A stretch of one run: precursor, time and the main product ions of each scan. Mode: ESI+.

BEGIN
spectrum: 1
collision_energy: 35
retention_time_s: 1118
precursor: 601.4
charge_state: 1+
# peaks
(204.2 17)
(239.1 9)
(285.1 9)
(299.1 33)
(317.2 15)
(328.2 9)
(339.2 10)
(353.1 26)
(356.1 19)
(370.2 55)
(374.3 21)
(398.2 33)
(410.2 15)
(427.5 22)
(431.3 100)
(437.3 25)
(455.3 18)
(473.4 22)
(486.9 18)
(541.3 13)
(564.5 15)
(565.4 21)
(566.4 43)
(582.6 40)
(583.4 94)
(584.4 11)
(591.5 11)
(592.2 15)
END

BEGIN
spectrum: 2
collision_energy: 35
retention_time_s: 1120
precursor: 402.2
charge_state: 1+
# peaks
(175.1 24)
(324.3 4)
(348.2 5)
(366.5 6)
(367.3 23)
(368.3 5)
(384.2 100)
(385.3 31)
(387.1 5)
END

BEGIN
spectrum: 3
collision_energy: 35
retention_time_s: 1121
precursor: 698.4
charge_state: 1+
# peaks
(552.4 9)
(570.4 100)
(668.5 5)
(679.5 7)
(680.5 14)
END

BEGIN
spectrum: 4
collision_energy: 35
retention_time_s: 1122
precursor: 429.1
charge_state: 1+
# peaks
(293.1 14)
(315.0 6)
(318.9 7)
(335.0 5)
(341.1 100)
(358.6 11)
(411.1 10)
(412.2 4)
END

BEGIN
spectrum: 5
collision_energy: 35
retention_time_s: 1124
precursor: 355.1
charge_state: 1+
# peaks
(267.0 100)
(285.0 17)
(337.1 5)
END

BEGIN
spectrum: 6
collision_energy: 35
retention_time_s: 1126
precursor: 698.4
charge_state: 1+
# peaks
(552.3 9)
(570.4 100)
(668.5 5)
(680.5 15)
END

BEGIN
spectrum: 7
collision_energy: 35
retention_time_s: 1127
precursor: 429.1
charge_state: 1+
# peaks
(293.2 11)
(315.0 5)
(318.9 6)
(335.0 4)
(341.1 100)
(358.4 10)
(410.3 5)
(411.2 9)
(420.0 4)
END

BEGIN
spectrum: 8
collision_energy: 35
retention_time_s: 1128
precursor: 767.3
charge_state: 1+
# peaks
(539.3 9)
(630.7 5)
(638.4 8)
(639.4 4)
(652.7 26)
(653.4 100)
(703.5 21)
(706.3 7)
(707.4 11)
(722.4 8)
(723.4 5)
(730.5 10)
(731.5 13)
(732.5 14)
(733.8 5)
(737.7 5)
(739.5 10)
(740.9 9)
(741.9 7)
(746.9 5)
(748.3 37)
(749.1 25)
(749.7 68)
(750.6 7)
(754.5 5)
(755.7 4)
(757.8 10)
(758.9 6)
END

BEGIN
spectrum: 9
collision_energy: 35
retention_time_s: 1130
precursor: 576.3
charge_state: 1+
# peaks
(283.2 14)
(301.1 100)
(461.7 12)
(462.3 7)
(479.3 5)
(481.8 5)
(504.2 7)
(515.2 23)
(516.4 18)
(527.7 4)
(531.4 6)
(539.8 5)
(540.5 5)
(541.4 9)
(545.1 4)
(552.6 5)
(555.8 5)
(557.5 35)
(558.5 35)
(559.4 15)
(560.7 5)
(564.9 5)
(565.8 4)
(566.7 24)
(567.3 9)
(568.0 6)
END

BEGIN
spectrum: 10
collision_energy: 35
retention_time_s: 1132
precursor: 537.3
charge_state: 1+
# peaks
(381.3 21)
(477.3 45)
(500.8 8)
(501.5 6)
(519.3 100)
(520.4 5)
(527.6 5)
END

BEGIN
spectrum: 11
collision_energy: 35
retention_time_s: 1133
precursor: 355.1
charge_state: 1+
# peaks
(267.0 100)
(284.9 17)
(339.1 4)
END

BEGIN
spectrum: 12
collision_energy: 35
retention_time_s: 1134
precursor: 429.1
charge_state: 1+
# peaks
(293.0 11)
(315.0 5)
(318.9 5)
(341.0 100)
(358.7 9)
(411.0 11)
(420.5 4)
END

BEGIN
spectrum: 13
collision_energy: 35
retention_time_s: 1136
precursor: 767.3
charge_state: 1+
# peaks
(539.4 6)
(639.4 4)
(653.3 100)
(702.6 4)
(703.5 24)
(706.5 5)
(715.2 4)
(722.0 6)
(722.9 5)
(729.4 5)
(730.4 8)
(731.3 9)
(732.3 5)
(737.5 6)
(738.5 5)
(739.5 6)
(741.2 10)
(744.5 4)
(748.6 53)
(749.5 56)
(750.6 15)
(754.5 8)
(756.2 5)
(757.5 12)
(758.6 6)
(759.6 4)
END

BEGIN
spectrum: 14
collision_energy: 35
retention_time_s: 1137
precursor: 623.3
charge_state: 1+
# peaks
(495.3 100)
(588.4 5)
(604.3 6)
(605.2 20)
(606.1 7)
(614.1 12)
END

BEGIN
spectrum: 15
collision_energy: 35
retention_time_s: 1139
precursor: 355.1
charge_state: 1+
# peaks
(267.0 100)
(284.9 15)
(337.1 4)
(339.1 5)
END

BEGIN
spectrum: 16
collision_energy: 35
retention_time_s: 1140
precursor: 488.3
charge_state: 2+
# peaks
(147.1 5)
(343.2 6)
(374.0 7)
(394.1 7)
(430.3 15)
(444.2 4)
(452.4 5)
(468.1 5)
(469.2 12)
(470.1 35)
(471.1 34)
(472.0 6)
(473.3 6)
(478.1 9)
(479.1 31)
(480.0 100)
(529.5 10)
(546.4 5)
(615.4 5)
(616.4 5)
(633.5 10)
(790.5 6)
(829.5 30)
(830.6 13)
(847.6 46)
(848.7 8)
END

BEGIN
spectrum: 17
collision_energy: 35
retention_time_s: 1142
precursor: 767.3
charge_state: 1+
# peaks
(539.3 8)
(638.5 6)
(639.4 6)
(651.9 7)
(652.8 18)
(653.5 100)
(703.6 20)
(715.1 5)
(721.6 5)
(722.6 10)
(723.6 7)
(730.4 9)
(731.5 12)
(732.6 9)
(736.1 10)
(737.1 8)
(738.2 6)
(740.6 15)
(742.4 5)
(744.5 5)
(747.0 6)
(747.8 6)
(748.6 55)
(749.5 70)
(750.5 20)
(757.6 14)
(758.3 9)
(759.3 9)
END

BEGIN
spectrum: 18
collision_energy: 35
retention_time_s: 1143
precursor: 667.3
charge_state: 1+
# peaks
(553.3 100)
(622.2 5)
(632.3 6)
(640.3 5)
(641.2 6)
(644.7 6)
(647.7 6)
(648.6 32)
(649.6 31)
(650.5 8)
(653.7 4)
(657.2 6)
(657.9 11)
(658.7 11)
END

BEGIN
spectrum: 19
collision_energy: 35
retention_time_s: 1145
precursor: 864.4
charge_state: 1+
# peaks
(488.2 6)
(581.4 9)
(593.3 100)
(599.4 12)
(664.4 54)
(741.4 8)
(749.8 7)
(759.5 10)
(828.5 6)
(829.5 5)
(837.2 7)
(838.3 11)
(845.6 22)
(846.6 52)
(847.5 5)
(852.0 5)
END

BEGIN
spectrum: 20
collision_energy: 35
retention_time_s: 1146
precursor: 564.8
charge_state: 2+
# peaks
(226.0 4)
(246.2 16)
(258.0 6)
(297.1 10)
(354.1 11)
(373.2 5)
(443.3 10)
(465.5 4)
(483.2 27)
(513.4 100)
(547.0 28)
(556.0 6)
(581.2 6)
(598.2 20)
(616.3 13)
(628.4 90)
(757.5 11)
(814.5 28)
(865.3 13)
(885.5 15)
(936.4 5)
END

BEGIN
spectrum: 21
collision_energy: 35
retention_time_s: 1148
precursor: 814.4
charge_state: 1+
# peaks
(513.4 100)
END

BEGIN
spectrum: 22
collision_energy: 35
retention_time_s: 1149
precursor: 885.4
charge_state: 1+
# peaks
(513.4 100)
END

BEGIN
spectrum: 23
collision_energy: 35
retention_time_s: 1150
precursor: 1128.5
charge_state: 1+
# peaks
(513.4 100)
(999.7 5)
(1110.6 78)
END

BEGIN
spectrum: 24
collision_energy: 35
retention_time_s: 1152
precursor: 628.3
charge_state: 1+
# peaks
(513.4 100)
END

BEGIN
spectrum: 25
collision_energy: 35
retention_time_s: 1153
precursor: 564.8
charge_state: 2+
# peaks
(246.2 16)
(258.1 7)
(297.1 9)
(354.0 12)
(373.3 5)
(443.3 11)
(465.2 4)
(466.2 5)
(483.2 24)
(513.4 100)
(546.8 16)
(547.5 9)
(555.9 5)
(580.2 4)
(581.2 5)
(598.3 20)
(616.2 11)
(628.4 89)
(757.5 12)
(814.4 28)
(865.3 13)
(885.5 14)
END

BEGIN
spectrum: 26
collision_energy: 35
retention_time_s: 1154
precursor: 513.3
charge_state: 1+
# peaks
(155.0 9)
(175.1 34)
(186.1 5)
(255.2 8)
(268.1 37)
(311.2 38)
(326.3 8)
(338.5 8)
(339.2 39)
(356.2 15)
(357.2 4)
(381.3 6)
(416.3 7)
(435.4 4)
(451.4 6)
(453.3 31)
(461.3 4)
(478.4 9)
(479.3 22)
(495.4 55)
(496.4 100)
END

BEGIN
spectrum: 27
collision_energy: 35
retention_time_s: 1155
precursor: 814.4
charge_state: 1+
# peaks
(513.4 100)
END

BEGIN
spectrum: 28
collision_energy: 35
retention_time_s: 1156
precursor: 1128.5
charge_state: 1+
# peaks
(513.4 100)
(999.7 5)
(1110.7 80)
END

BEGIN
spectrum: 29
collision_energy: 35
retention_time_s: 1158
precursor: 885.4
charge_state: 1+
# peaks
(513.4 100)
END

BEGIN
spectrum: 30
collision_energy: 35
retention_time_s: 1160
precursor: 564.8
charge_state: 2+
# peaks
(246.1 17)
(258.2 7)
(297.1 10)
(354.1 11)
(373.1 5)
(443.3 11)
(466.2 5)
(483.1 25)
(513.4 100)
(547.1 22)
(555.7 5)
(581.3 6)
(598.2 20)
(616.3 12)
(628.5 87)
(752.2 5)
(757.5 13)
(814.5 27)
(865.3 12)
(885.5 14)
END

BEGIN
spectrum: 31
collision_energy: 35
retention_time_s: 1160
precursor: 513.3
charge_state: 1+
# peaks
(155.0 8)
(175.0 31)
(186.1 4)
(240.0 4)
(255.3 6)
(268.1 35)
(311.2 36)
(326.2 9)
(338.4 9)
(339.2 42)
(356.3 14)
(381.3 6)
(399.2 4)
(416.4 7)
(451.3 6)
(453.3 32)
(461.3 4)
(478.5 9)
(479.4 20)
(495.4 54)
(496.4 100)
END

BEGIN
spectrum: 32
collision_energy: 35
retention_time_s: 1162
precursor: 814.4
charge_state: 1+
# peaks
(513.4 100)
END

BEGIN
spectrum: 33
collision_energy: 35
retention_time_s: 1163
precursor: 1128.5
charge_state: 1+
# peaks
(513.4 100)
(999.6 6)
(1110.7 79)
END

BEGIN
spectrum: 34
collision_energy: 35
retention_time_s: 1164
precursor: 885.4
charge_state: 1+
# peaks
(513.4 100)
END

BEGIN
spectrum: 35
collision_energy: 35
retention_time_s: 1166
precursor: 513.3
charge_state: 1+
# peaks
(155.1 9)
(175.1 32)
(255.3 6)
(268.1 35)
(311.2 35)
(326.2 7)
(338.4 7)
(339.2 39)
(356.2 12)
(357.4 4)
(381.4 5)
(399.3 4)
(416.3 6)
(451.3 5)
(453.3 32)
(478.5 8)
(479.4 22)
(495.4 56)
(496.4 100)
END

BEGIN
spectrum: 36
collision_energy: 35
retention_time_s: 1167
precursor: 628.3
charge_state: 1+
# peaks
(513.4 100)
END

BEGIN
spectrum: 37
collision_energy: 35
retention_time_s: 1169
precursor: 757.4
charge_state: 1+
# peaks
(513.4 100)
(739.6 8)
END

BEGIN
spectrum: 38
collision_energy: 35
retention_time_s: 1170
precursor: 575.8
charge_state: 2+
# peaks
(301.3 8)
(461.0 5)
(511.5 12)
(513.4 100)
(514.4 16)
(557.1 7)
(557.7 7)
(558.5 10)
(566.5 20)
(567.1 87)
(620.3 23)
(621.3 7)
(638.3 82)
(639.3 13)
END

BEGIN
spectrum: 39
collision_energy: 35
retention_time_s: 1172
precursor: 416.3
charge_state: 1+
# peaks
(158.1 15)
(171.1 7)
(175.1 55)
(186.1 7)
(197.1 5)
(215.1 9)
(229.1 26)
(242.1 11)
(246.3 9)
(286.2 5)
(327.0 11)
(328.0 35)
(345.1 4)
(380.6 7)
(381.3 63)
(382.3 11)
(398.3 29)
(399.3 100)
(406.6 4)
(407.4 7)
END

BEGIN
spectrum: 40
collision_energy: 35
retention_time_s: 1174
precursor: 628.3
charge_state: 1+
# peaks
(513.4 100)
END

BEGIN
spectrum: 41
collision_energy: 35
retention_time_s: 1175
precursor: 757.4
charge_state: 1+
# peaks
(513.4 100)
(739.5 8)
END

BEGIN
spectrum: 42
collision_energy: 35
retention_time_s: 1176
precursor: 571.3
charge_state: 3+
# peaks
(223.1 11)
(251.1 8)
(482.1 20)
(488.1 5)
(494.4 5)
(544.1 5)
(553.5 18)
(559.7 6)
(562.1 5)
(687.9 10)
(722.7 20)
(731.4 100)
(732.0 41)
END

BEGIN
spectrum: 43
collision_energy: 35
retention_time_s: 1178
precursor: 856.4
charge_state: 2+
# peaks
(620.4 33)
(688.0 25)
(707.3 12)
(722.5 21)
(731.5 96)
(732.3 16)
(741.7 12)
(749.5 29)
(820.4 12)
(829.5 12)
(830.5 15)
(837.7 44)
(838.6 100)
(839.5 17)
(841.4 15)
(847.5 18)
(886.6 40)
(945.5 11)
(963.5 22)
(987.6 97)
(988.7 29)
(1086.6 34)
(1092.6 41)
(1197.6 13)
(1418.8 21)
(1436.8 24)
(1565.7 27)
(1566.8 11)
END

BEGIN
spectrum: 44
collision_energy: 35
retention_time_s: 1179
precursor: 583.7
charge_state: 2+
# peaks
(513.4 22)
(514.4 5)
(565.3 7)
(566.2 20)
(574.9 100)
(636.3 9)
(654.2 11)
END

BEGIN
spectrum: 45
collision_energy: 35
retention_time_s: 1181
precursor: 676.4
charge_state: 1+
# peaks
(222.2 10)
(240.1 16)
(243.1 10)
(258.2 46)
(270.2 32)
(276.1 34)
(288.1 25)
(356.4 9)
(371.2 9)
(372.2 13)
(373.2 13)
(389.4 46)
(399.1 18)
(401.3 22)
(467.5 9)
(484.4 12)
(485.2 12)
(494.3 20)
(502.3 49)
(512.3 42)
(530.3 38)
(628.5 13)
(640.5 12)
(646.5 13)
(657.2 16)
(658.4 100)
(659.5 17)
(666.4 16)
END

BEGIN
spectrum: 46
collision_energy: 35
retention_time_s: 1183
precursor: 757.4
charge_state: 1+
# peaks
(513.4 100)
(739.6 9)
END

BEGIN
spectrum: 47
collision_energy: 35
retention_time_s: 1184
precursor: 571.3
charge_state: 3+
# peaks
(223.1 8)
(251.1 6)
(482.2 14)
(488.1 4)
(543.9 4)
(551.3 4)
(552.6 12)
(553.5 14)
(559.8 5)
(561.2 4)
(562.0 7)
(687.9 7)
(722.7 15)
(731.6 100)
END

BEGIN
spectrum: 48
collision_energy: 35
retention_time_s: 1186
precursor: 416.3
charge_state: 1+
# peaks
(157.2 4)
(158.2 15)
(171.1 6)
(175.1 56)
(186.1 7)
(197.1 6)
(215.0 8)
(229.2 23)
(242.1 6)
(246.1 6)
(327.0 13)
(328.0 46)
(345.7 5)
(371.5 4)
(380.3 5)
(381.3 61)
(382.3 12)
(397.6 9)
(398.4 31)
(399.3 100)
(400.2 4)
(407.6 5)
END

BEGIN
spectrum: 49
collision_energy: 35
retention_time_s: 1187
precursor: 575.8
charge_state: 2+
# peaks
(223.1 7)
(251.0 4)
(301.2 7)
(461.0 12)
(477.0 5)
(480.9 5)
(486.7 7)
(492.6 5)
(511.4 12)
(513.4 100)
(514.5 17)
(557.4 14)
(558.3 15)
(564.2 6)
(566.2 17)
(567.0 95)
(620.3 25)
(621.3 7)
(638.3 86)
(639.4 15)
(695.0 7)
(729.6 7)
(738.6 71)
END

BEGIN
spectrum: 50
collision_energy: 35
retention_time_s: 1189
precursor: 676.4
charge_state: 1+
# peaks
(240.2 15)
(243.1 10)
(258.2 41)
(270.2 37)
(276.2 33)
(288.0 27)
(330.1 10)
(354.2 9)
(372.2 10)
(373.2 13)
(389.3 43)
(399.1 26)
(401.3 25)
(467.2 10)
(484.3 12)
(485.2 11)
(494.3 20)
(502.3 47)
(512.3 32)
(530.4 33)
(628.4 13)
(640.4 10)
(641.5 10)
(646.3 10)
(657.3 15)
(658.4 100)
(659.5 9)
(666.7 9)
END

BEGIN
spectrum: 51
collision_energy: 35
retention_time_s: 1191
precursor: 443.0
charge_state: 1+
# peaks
(155.9 5)
(200.0 38)
(232.0 11)
(265.0 28)
(266.0 100)
(307.1 5)
(323.2 14)
(336.1 12)
(373.2 12)
(424.4 14)
(425.2 25)
(426.1 50)
(433.5 7)
(434.4 6)
END

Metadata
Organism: Homo sapiens
Mass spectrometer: Thermo LTQ XL
Sample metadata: material: sweat; method: gel loaded with 2ug_Protein; fraction: gel slice G; treatment: exercise on treadmill; chromatography: Reversed phase; Easy-Spray PepMap 50µm x 150µm, 100Å, 2µm
Title: The in-gel proteomic characterization of exercise-induced sweat - (part III)
Repository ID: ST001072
